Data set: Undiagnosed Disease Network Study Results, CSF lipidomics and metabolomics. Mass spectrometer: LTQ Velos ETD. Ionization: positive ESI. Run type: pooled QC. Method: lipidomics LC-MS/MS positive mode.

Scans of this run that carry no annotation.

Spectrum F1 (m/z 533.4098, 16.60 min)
    (273.1783) 0.23
    (274.2044) 0.27
    (275.1872) 0.39
    (292.1666) 0.20
    (293.1654) 0.27
    (345.2248) 0.30
    (346.2352) 0.63
    (347.2090) 1.00
    (514.4058) 0.32
    (515.3834) 0.77

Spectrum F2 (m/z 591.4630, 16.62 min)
    (385.2308) 0.20
    (386.2720) 0.16
    (387.2466) 0.07
    (531.4204) 0.11
    (532.6463) 0.17
    (533.5024) 0.59
    (555.1924) 0.14
    (572.6691) 0.11
    (573.4375) 1.00
    (574.3807) 0.95

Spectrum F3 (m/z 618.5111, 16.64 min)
    (387.2008) 0.04
    (531.3812) 1.00
    (532.7371) 0.05
    (534.0554) 0.06
    (537.3288) 0.04
    (560.9996) 0.08
    (600.4058) 0.11

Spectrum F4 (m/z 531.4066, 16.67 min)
    (111.0801) 0.09
    (167.1570) 0.04
    (273.1787) 0.44
    (291.1678) 0.31
    (345.1632) 1.00
    (513.3351) 0.49

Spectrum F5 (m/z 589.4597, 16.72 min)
    (270.1785) 0.05
    (469.4196) 0.08
    (529.1846) 0.06
    (531.4617) 1.00
    (570.5002) 0.04
    (571.5693) 0.10

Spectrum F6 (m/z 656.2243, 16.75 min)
    (237.0349) 0.16
    (606.5389) 0.10
    (607.1534) 1.00

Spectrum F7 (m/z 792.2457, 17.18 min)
    (281.0161) 0.09
    (371.0668) 0.10
    (373.1024) 0.12
    (429.1999) 0.12
    (431.1117) 0.22
    (503.1908) 0.18
    (504.2042) 0.20
    (505.1467) 0.40
    (743.1358) 1.00
    (757.2306) 0.25

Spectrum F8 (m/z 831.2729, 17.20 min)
    (184.0873) 0.41
    (222.1969) 0.29
    (711.5457) 1.00
    (770.4760) 0.30
    (771.4534) 0.97
    (772.8313) 0.52
    (774.8882) 0.25
    (794.9877) 0.30
    (812.8216) 0.30
    (813.7336) 0.37

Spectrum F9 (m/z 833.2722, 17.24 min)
    (355.1787) 0.39
    (631.3125) 0.49
    (745.9744) 0.54
    (748.1502) 0.60
    (775.3369) 1.00
    (776.3611) 0.38
    (795.2622) 0.54
    (798.4688) 0.43
    (806.4709) 0.39
    (816.5638) 0.69

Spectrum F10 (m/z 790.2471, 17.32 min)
    (280.9851) 0.27
    (355.1260) 0.24
    (371.1112) 0.24
    (429.0793) 0.31
    (445.0827) 0.20
    (503.0582) 1.00
    (519.1064) 0.16
    (741.0750) 0.97
    (755.2484) 0.26
    (758.6354) 0.24

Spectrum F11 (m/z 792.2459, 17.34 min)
    (431.0334) 0.19
    (447.0718) 0.19
    (492.3780) 0.21
    (504.1757) 0.19
    (505.1354) 0.42
    (521.1407) 0.18
    (706.9163) 0.22
    (743.0587) 1.00
    (756.3939) 0.24
    (757.2316) 0.24

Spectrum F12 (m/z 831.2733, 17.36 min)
    (184.0667) 0.33
    (647.5402) 0.25
    (689.5078) 0.23
    (746.1796) 0.42
    (770.9210) 0.84
    (771.6990) 1.00
    (772.5635) 0.45
    (773.4662) 0.32
    (795.5841) 0.24
    (813.0123) 0.21

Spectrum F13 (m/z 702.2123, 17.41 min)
    (184.0143) 0.45
    (402.3961) 0.19
    (503.2971) 0.34
    (595.1439) 0.60
    (642.3621) 0.25
    (644.3596) 0.24
    (667.0745) 0.23
    (683.3766) 0.30
    (684.4128) 0.56
    (685.4317) 1.00

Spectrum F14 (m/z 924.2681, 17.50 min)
    (149.0449) 0.11
    (223.0636) 0.11
    (225.0427) 0.10
    (266.9991) 0.30
    (281.0509) 0.38
    (285.0092) 0.26
    (299.0617) 0.17
    (341.0176) 0.58
    (355.0699) 1.00
    (359.0283) 0.23

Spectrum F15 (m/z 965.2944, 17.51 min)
    (740.4571) 1.00
    (741.5024) 0.35
    (804.7473) 0.30
    (826.6857) 0.32
    (850.4340) 0.89
    (880.3662) 0.50
    (881.5725) 0.35
    (898.4214) 0.29
    (906.5475) 0.48
    (908.3380) 0.49

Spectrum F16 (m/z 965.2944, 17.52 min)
    (740.5039) 1.00
    (741.6326) 0.41
    (825.5569) 0.54
    (879.5992) 0.66
    (880.5322) 0.85
    (905.5651) 0.33
    (906.5757) 0.30
    (907.6678) 0.39
    (929.7590) 0.28
    (947.8237) 0.57

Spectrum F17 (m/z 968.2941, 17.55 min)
    (740.6595) 0.74
    (824.5284) 0.35
    (825.5241) 1.00
    (850.3961) 0.52
    (852.4714) 0.55
    (882.5848) 0.81
    (883.3845) 1.00
    (893.8042) 0.42
    (908.5469) 0.50
    (910.2645) 0.38

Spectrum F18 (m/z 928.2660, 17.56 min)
    (355.0597) 0.11
    (356.0922) 0.10
    (357.0522) 0.20
    (429.1024) 0.15
    (430.1380) 0.15
    (431.0606) 0.39
    (432.0891) 0.14
    (433.0419) 0.09
    (891.9581) 0.13
    (893.2184) 1.00

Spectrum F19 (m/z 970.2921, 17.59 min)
    (707.5109) 0.26
    (740.8401) 0.90
    (763.5338) 0.38
    (825.7108) 0.30
    (835.4812) 0.24
    (852.4908) 0.63
    (885.2023) 1.00
    (910.7659) 0.41
    (912.3934) 0.39
    (932.2872) 0.22

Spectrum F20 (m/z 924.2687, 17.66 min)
    (149.0450) 0.16
    (223.0638) 0.11
    (266.9988) 0.23
    (281.0508) 0.40
    (285.0096) 0.30
    (299.0615) 0.14
    (341.0173) 0.56
    (355.0699) 1.00
    (359.0284) 0.25
    (429.0897) 0.11

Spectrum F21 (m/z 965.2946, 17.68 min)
    (811.2905) 0.43
    (822.6896) 0.43
    (846.9703) 0.48
    (855.9188) 0.96
    (880.7268) 1.00
    (881.6725) 0.99
    (905.7273) 0.69
    (921.1537) 0.51
    (947.6381) 0.44
    (956.4171) 0.60

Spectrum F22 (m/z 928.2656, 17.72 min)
    (355.0383) 0.13
    (357.0434) 0.18
    (358.0469) 0.13
    (431.0753) 0.34
    (432.0895) 0.14
    (433.1146) 0.12
    (447.1009) 0.11
    (870.4332) 0.13
    (891.8404) 0.15
    (893.1164) 1.00

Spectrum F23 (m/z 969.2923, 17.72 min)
    (848.5785) 0.33
    (849.6310) 0.37
    (883.5652) 0.42
    (885.1964) 0.47
    (909.5745) 0.93
    (910.5989) 0.62
    (911.6718) 1.00
    (933.9507) 0.57
    (938.2266) 0.73
    (950.7531) 0.47

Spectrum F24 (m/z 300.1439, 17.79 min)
    (108.0837) 0.20
    (163.0337) 0.35
    (168.1897) 0.17
    (240.1821) 0.33
    (241.2108) 0.22
    (242.1742) 0.19
    (244.0884) 0.28
    (255.7170) 0.23
    (282.2874) 0.80
    (283.2913) 1.00

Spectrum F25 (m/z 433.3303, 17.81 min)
    (85.0929) 0.52
    (99.1018) 0.21
    (127.0540) 0.68
    (141.1653) 0.78
    (148.9814) 0.26
    (275.0857) 1.00
    (289.1421) 0.97
    (293.2414) 0.29
    (307.2705) 0.21
    (416.3342) 0.21

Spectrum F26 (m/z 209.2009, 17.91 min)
    (139.1766) 0.23
    (148.9993) 1.00
    (167.0604) 0.50
    (182.1805) 0.32
    (191.0858) 0.78

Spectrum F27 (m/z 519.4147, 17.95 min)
    (311.1606) 0.21
    (434.8014) 0.34
    (459.2636) 0.43
    (461.2738) 0.19
    (462.0095) 0.14
    (477.2267) 0.27
    (483.2567) 0.24
    (501.4604) 1.00
    (502.3222) 0.37
    (512.0119) 0.14

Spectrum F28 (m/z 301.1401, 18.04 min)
    (173.1283) 0.07
    (215.0233) 0.06
    (240.2055) 1.00
    (241.1523) 0.36
    (245.1246) 0.14
    (255.2152) 0.06
    (257.0433) 0.25
    (264.9966) 0.06
    (283.2674) 0.37
    (284.0665) 0.07

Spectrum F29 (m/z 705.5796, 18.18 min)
    (184.0745) 1.00
    (185.0583) 0.25
    (186.0491) 0.10
    (686.5752) 0.05
    (687.7354) 0.12

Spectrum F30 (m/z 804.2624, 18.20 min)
    (146.9819) 0.32
    (285.0161) 0.46
    (444.2184) 1.00
    (445.2219) 0.36
    (478.3296) 0.24
    (502.4980) 0.78
    (520.5090) 0.73
    (652.4367) 0.23
    (682.4470) 0.85
    (745.4449) 0.79
